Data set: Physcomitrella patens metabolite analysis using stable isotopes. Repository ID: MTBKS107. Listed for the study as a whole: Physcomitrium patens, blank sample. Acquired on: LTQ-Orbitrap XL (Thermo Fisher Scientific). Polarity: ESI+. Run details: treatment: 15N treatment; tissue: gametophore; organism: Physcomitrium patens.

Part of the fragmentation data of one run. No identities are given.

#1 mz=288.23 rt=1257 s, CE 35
strong (>30%): 200.14 201.24 182.14 183.21 242.26
medium (5-30%): 132.23 130.05 86.10 133.18 131.12 87.16 241.23 228.24 229.20
weak (<5%): 112.15 270.14

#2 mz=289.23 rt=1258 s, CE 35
strong (>30%): 201.14 183.19 243.31 133.04
medium (5-30%): 87.13 131.04 202.19 200.27 229.24 184.29
weak (<5%): 244.33 242.18 133.97 230.26 85.91 270.62

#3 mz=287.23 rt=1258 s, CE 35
strong (>30%): 200.17 182.22 241.31
medium (5-30%): 132.07 86.07 130.13 228.27
weak (<5%): 269.20 112.16 210.08

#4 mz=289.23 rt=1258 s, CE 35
strong (>30%): 202.14 184.15 201.22 244.36
medium (5-30%): 183.11 87.05 133.10 134.10 230.21 131.03 88.11 243.76 132.11 234.08 272.11
weak (<5%): 142.16 229.18 242.88

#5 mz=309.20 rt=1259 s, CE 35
strong (>30%): 121.04 147.06 221.16 193.20 167.18
medium (5-30%): 263.22 203.16 143.16 165.12 220.50 166.39 120.12 192.23 249.21
weak (<5%): 103.13 207.28 146.07 291.17

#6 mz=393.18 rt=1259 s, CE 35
strong (>30%): 375.26 384.18
medium (5-30%): 271.22 305.02 289.17 374.50 349.27 205.06 357.12 287.24 187.10 379.17 364.38 303.10 333.12 161.15 346.88 249.00

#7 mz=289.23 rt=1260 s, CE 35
strong (>30%): 201.11 183.18 243.21 133.16
medium (5-30%): 87.08 131.12 229.24 202.14 184.22 182.16 244.37 242.12
weak (<5%): 132.22 211.13 113.05

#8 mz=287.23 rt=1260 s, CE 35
strong (>30%): 200.21 182.25 241.29 132.13
medium (5-30%): 86.13 130.05 228.24 269.15
weak (<5%): 96.98 227.48 210.12

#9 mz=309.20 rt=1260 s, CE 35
strong (>30%): 121.07 221.12 167.11 193.09 147.20
medium (5-30%): 263.13 203.18 146.59 220.48 143.13 249.23 291.08 166.25 165.15 119.95 103.04 206.95 295.17

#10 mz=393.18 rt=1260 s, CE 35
strong (>30%): 375.12
medium (5-30%): 374.50 384.14 289.14 271.17 356.97 287.08 187.12 248.96 205.16 349.17 339.04 305.23 233.19 161.19 174.16 347.13 243.12

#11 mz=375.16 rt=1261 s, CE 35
strong (>30%): 357.04 338.99
medium (5-30%): 248.90 366.11 321.03 230.96 306.36 211.16 289.05 365.46 271.23 313.38 287.02 329.29 315.23 331.20 351.88 235.03

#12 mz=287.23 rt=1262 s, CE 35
strong (>30%): 200.14 182.10 241.25
medium (5-30%): 132.10 86.09 269.03 130.03 228.20
weak (<5%): 227.19 97.02

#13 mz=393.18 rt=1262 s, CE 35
strong (>30%): 375.18 374.56 174.13
medium (5-30%): 287.02 187.08 384.05 205.16 271.21 146.20 289.32 304.95 357.21 161.21 233.16 339.20 192.16 202.10 349.25

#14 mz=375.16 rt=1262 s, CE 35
strong (>30%): 357.14 366.31 339.27
medium (5-30%): 248.94 365.61 356.53 313.30 287.16 271.15 231.03 329.21 315.21 321.09 288.96 352.63 235.09 253.22 211.18

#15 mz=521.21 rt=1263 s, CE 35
strong (>30%): 391.18
medium (5-30%): 181.04 311.05 390.55 503.17 163.01 287.12
weak (<5%): 445.18 193.15 211.13 269.18 512.09

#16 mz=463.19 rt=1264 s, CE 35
strong (>30%): 253.06 333.06
medium (5-30%): 193.21 445.10 252.23 175.12
weak (<5%): 235.11 427.19 211.00 189.03

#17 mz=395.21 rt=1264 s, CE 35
strong (>30%): 174.99 147.14 377.04
medium (5-30%): 367.29 203.10 231.04 193.05 213.12 221.05 239.20 349.32 255.13 385.87 189.09 146.43 115.11 289.22 366.31

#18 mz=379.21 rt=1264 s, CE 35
strong (>30%): 177.13 223.13 159.07 205.07 369.98
medium (5-30%): 131.06 176.27 319.14 291.20 361.23 222.24 301.14 158.35 255.26 273.03 318.14
weak (<5%): 204.08 343.27

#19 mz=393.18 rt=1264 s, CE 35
strong (>30%): 174.06 146.13 375.29
medium (5-30%): 374.60 287.11 202.14 192.14 365.33 364.24 173.44 220.03 175.18 212.14 237.07 187.05 205.11 289.22 347.23

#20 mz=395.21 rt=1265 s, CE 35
strong (>30%): 175.03 147.08
medium (5-30%): 193.07 367.27 203.08 377.23 221.10 174.00 239.16 213.16 349.10 176.10 146.23 165.04 231.11 376.31 148.07 115.14

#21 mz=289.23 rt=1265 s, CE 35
strong (>30%): 201.14 183.10 87.05
medium (5-30%): 133.17 243.21 131.14 229.14 185.15 271.22
weak (<5%): 279.88 184.40 132.54 113.03

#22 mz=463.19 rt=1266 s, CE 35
strong (>30%): 253.11 333.12
medium (5-30%): 193.22 445.36 332.46 175.07 252.24 235.10
weak (<5%): 444.71 189.18 211.07 181.20

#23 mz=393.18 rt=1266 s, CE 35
strong (>30%): 174.11 146.13
medium (5-30%): 375.22 192.05 202.03 365.24 364.19 220.05 237.17 175.16 287.05 173.25 212.09 374.60 347.36 289.32 346.38 163.12

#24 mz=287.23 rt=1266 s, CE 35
strong (>30%): 200.16 182.15 241.26 132.18
medium (5-30%): 86.13 130.07 269.17 228.27
weak (<5%): 112.09 149.12 259.24 227.25 189.42 97.10

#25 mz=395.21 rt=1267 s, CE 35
strong (>30%): 175.06 147.08
medium (5-30%): 193.05 367.29 203.10 174.11 221.13 239.08 349.29 213.07 377.17 115.23 176.16 146.11 231.16 165.14 289.22 366.28

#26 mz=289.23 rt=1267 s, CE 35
strong (>30%): 201.12 183.13 243.16
medium (5-30%): 133.13 87.05 131.03 185.14 229.23 271.21
weak (<5%): 211.10

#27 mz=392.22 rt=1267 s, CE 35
strong (>30%): 174.10 146.13 364.27
medium (5-30%): 192.10 202.17 173.31 237.13 212.12 346.23 374.25 219.98 114.16 209.15 287.14 191.06 163.15 305.23
weak (<5%): 120.07

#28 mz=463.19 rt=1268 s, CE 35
strong (>30%): 253.09 333.08
medium (5-30%): 445.20 193.22 175.07 235.17
weak (<5%): 189.10

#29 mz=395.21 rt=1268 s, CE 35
strong (>30%): 175.10 147.02
medium (5-30%): 367.25 193.02 203.09 239.07 213.09 176.08 220.96 349.22 165.09 368.35 148.08 115.19 289.09
weak (<5%): 211.01 307.11 149.09

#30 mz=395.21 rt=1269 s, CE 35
strong (>30%): 175.02 147.02
medium (5-30%): 367.22 193.01 203.06 174.01 239.11 349.25 213.06 146.10 221.10 176.14 377.12 115.14 165.09 366.53 231.29
weak (<5%): 148.09

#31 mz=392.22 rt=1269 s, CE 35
strong (>30%): 174.07 146.00
medium (5-30%): 202.12 364.28 192.08 173.31 220.04 237.19 346.28 212.03 163.18 114.05 374.26 287.11 305.16 191.02 148.12 382.98

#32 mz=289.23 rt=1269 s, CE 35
strong (>30%): 201.22 183.13
medium (5-30%): 243.24 133.06 185.07 87.11 131.07 229.14 271.23
weak (<5%): 211.15 113.18

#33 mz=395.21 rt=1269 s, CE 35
strong (>30%): 175.03 147.05
medium (5-30%): 193.07 367.24 203.07 239.18 176.12 213.12 220.95 349.22 165.04 148.07 115.05 307.15 289.08
weak (<5%): 368.25 211.03 120.99

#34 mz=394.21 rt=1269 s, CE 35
strong (>30%): 175.05 174.21 147.14
medium (5-30%): 146.06 367.19 203.15 193.18 366.27 213.09 376.21 202.19 192.13 221.01 239.05 365.36 220.10 238.14 348.37

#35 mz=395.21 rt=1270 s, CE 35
strong (>30%): 175.03 147.07
medium (5-30%): 203.13 193.15 367.23 174.22 221.02 213.14 176.20 239.08 377.21 349.24 146.05 164.99 115.13 269.26 366.32 262.22

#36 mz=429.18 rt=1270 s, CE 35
strong (>30%): 411.13 223.12 393.22
medium (5-30%): 205.19 163.10 181.22 289.26 307.14 375.07 420.06 271.28
weak (<5%): 247.21 145.11 231.08 221.16 265.20

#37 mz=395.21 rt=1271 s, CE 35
strong (>30%): 175.05 147.05
medium (5-30%): 193.07 367.24 203.06 176.03 239.08 220.90 213.03 349.22 262.10 165.04 115.10 289.06 148.09
weak (<5%): 368.25 211.15 377.21

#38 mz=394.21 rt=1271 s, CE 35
strong (>30%): 175.05 174.11 147.05 146.04
medium (5-30%): 193.08 203.14 367.30 366.28 201.95 365.28 192.18 213.16 221.06 239.16 348.24 212.19 349.26 259.10

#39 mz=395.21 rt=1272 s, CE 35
strong (>30%): 175.07 147.10
medium (5-30%): 193.15 203.11 269.11 377.13 239.07 367.24 213.19 262.22 219.13 174.02 221.04 176.14 385.43 146.08 349.22 376.09

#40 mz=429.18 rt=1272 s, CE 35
strong (>30%): 411.11 223.13 393.14
medium (5-30%): 205.26 163.14 181.18 375.10 307.11 289.19
weak (<5%): 247.30 271.21 145.20 420.09 265.19 231.12

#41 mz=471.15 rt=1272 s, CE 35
strong (>30%): 427.10 383.20
medium (5-30%): 409.21 365.28
weak (<5%): 382.19 385.32

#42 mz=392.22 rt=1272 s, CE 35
strong (>30%): 174.17 146.03 259.12 364.29
medium (5-30%): 202.21 374.20 192.09 173.24 212.05 346.27 237.24 220.12 383.15 375.27 163.13 114.24 120.09 365.34

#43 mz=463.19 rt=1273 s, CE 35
strong (>30%): 253.02 333.07
medium (5-30%): 445.15 193.09 175.24 235.09
weak (<5%): 351.09 427.11 181.17 211.06 189.02 454.28

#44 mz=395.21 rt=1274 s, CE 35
strong (>30%): 175.08 147.06 269.14 219.02
medium (5-30%): 262.14 193.13 203.07 377.12 367.34 174.03 213.11 384.95 376.14 221.05 239.12 146.18 378.24 386.70

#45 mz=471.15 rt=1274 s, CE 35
strong (>30%): 427.23 383.29
medium (5-30%): 426.41 365.25 409.22
weak (<5%): 382.18 385.28 453.25

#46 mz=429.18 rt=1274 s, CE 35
strong (>30%): 411.16 223.13 393.12
medium (5-30%): 205.23 163.11 375.10 289.24 181.18 307.15 420.24 247.22 271.12
weak (<5%): 419.53 145.13 385.26

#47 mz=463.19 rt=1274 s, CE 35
strong (>30%): 253.05 333.06
medium (5-30%): 445.10 193.11 175.16 235.04
weak (<5%): 351.13 211.15 427.12 454.25 181.12 453.55 189.09

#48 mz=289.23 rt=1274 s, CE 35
strong (>30%): 201.13 183.14 243.22 133.14
medium (5-30%): 131.10 87.07 185.07 229.22 271.09 149.09 253.27
weak (<5%): 171.15 279.99 193.09 141.10 280.85 245.08 211.26

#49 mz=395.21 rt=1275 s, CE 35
strong (>30%): 175.07 269.06 219.10 147.15 262.13 385.06 376.15 377.19 386.97
medium (5-30%): 193.18 385.90 203.14 213.25 367.32 378.24 221.06 174.03 260.18

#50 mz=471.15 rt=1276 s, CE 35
strong (>30%): 427.27 383.20
medium (5-30%): 409.26 426.57 365.28
weak (<5%): 385.14 453.22 323.25

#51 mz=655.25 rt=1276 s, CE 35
strong (>30%): 637.24 619.13
medium (5-30%): 636.34 471.32
weak (<5%): 499.17 517.28 591.18 481.17

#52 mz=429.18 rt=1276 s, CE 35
strong (>30%): 411.07 223.13 393.16
medium (5-30%): 420.18 419.51 181.12 163.18 205.24 307.11 289.26 375.19
weak (<5%): 271.23 415.06 385.28 247.13 145.03 420.88 383.00

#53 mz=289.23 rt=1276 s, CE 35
strong (>30%): 201.12 183.15 243.17 133.10
medium (5-30%): 87.03 131.10 271.14 185.10 229.19 149.21 279.92 171.23
weak (<5%): 253.20 225.26 140.96

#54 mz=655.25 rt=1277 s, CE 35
strong (>30%): 637.30 619.23 636.44 638.18
medium (5-30%): 620.26 635.17 618.44 471.12 617.27
weak (<5%): 499.26 517.24 481.10 591.29 472.35 500.23

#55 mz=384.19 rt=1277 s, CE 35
strong (>30%): 310.88
medium (5-30%): 293.09
weak (<5%): 366.40

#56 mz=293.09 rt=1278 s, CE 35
strong (>30%): 275.04
medium (5-30%): 230.98
weak (<5%): 247.12 127.08 171.09

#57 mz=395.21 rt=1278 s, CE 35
strong (>30%): 175.04 269.06 219.13 147.08 377.23 385.47 386.29
medium (5-30%): 193.19 203.10 367.30 262.16 239.13 376.44 349.24 174.23 221.13 247.25 289.28

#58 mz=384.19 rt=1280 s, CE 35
strong (>30%): 310.91
medium (5-30%): 310.29 293.00
weak (<5%): 366.54

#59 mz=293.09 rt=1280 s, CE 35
strong (>30%): 275.09
medium (5-30%): 231.03
weak (<5%): 247.16 127.05 171.05

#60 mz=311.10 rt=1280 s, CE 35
strong (>30%): 292.92
medium (5-30%): 275.00
weak (<5%): 163.20

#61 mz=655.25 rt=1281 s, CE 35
strong (>30%): 637.26 619.25
medium (5-30%): 636.43 471.14 618.45
weak (<5%): 591.31 499.17 517.18 627.36 609.34 481.20

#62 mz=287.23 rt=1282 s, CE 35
strong (>30%): 200.18 132.07 182.22 86.13
medium (5-30%): 241.24 130.16 228.17 126.11
weak (<5%): 269.27 96.98 112.16

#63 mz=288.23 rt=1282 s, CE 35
strong (>30%): 200.07 132.05 201.14 133.08 86.08 182.13 87.08 242.26 183.26 131.14 130.08
medium (5-30%): 228.12 229.29 241.28 126.04 127.21 97.04
weak (<5%): 112.04

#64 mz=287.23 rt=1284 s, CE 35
strong (>30%): 200.18 132.11 182.16 86.03 228.17 130.03 241.29
medium (5-30%): 126.18
weak (<5%): 210.02 112.03 158.19

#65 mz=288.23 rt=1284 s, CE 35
strong (>30%): 133.14 200.09 201.13 132.09 182.14 86.07 183.24 87.13 242.33 130.12 229.16
medium (5-30%): 131.10 228.16 127.11 126.22 241.33 96.99 113.03

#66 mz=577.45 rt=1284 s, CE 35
strong (>30%): 289.27
medium (5-30%): 288.57
weak (<5%): 290.27 287.38

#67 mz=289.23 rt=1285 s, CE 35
strong (>30%): 201.08 133.10 87.03 183.17 131.03 243.31
medium (5-30%): 229.07 127.16 202.14 132.10 242.17 112.99 182.28 244.46 134.14 86.25
weak (<5%): 184.30 230.25

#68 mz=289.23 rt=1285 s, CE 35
strong (>30%): 202.18 133.13 184.16 87.05 134.17 244.25 230.17 201.08 132.13 88.16 131.11 183.20
medium (5-30%): 128.11 114.08 229.28 212.17
weak (<5%): 130.10 113.08

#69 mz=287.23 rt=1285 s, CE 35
strong (>30%): 132.17 200.19 182.19 86.04 241.29
medium (5-30%): 228.20 130.05 126.04
weak (<5%): 112.06 269.24 210.17 186.23 157.91

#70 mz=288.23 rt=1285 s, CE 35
strong (>30%): 200.07 201.22 133.16 132.05 86.00 182.18 242.23 183.26 87.11
medium (5-30%): 130.14 131.10 228.14 229.09 127.16 241.25 126.23 113.15
weak (<5%): 243.34

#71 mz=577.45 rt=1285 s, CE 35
strong (>30%): 289.29
medium (5-30%): 288.55
weak (<5%): 290.29

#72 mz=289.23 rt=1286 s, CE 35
strong (>30%): 202.19 133.14 184.22 87.04 134.08 201.08 244.38
medium (5-30%): 230.12 131.16 132.18 88.14 183.14 128.15 113.09 243.58 212.22 229.10 127.03

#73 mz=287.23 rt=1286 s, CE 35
strong (>30%): 200.05 132.09 182.27 86.06 241.22 130.08
medium (5-30%): 228.29 126.02
weak (<5%): 210.02 112.03 158.13

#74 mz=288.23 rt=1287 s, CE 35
strong (>30%): 200.13 201.05 133.18 132.13 182.17 86.08 242.26 183.22 87.04 130.13 131.12
medium (5-30%): 229.23 228.19 241.33 126.08 127.09
weak (<5%): 112.14 211.24
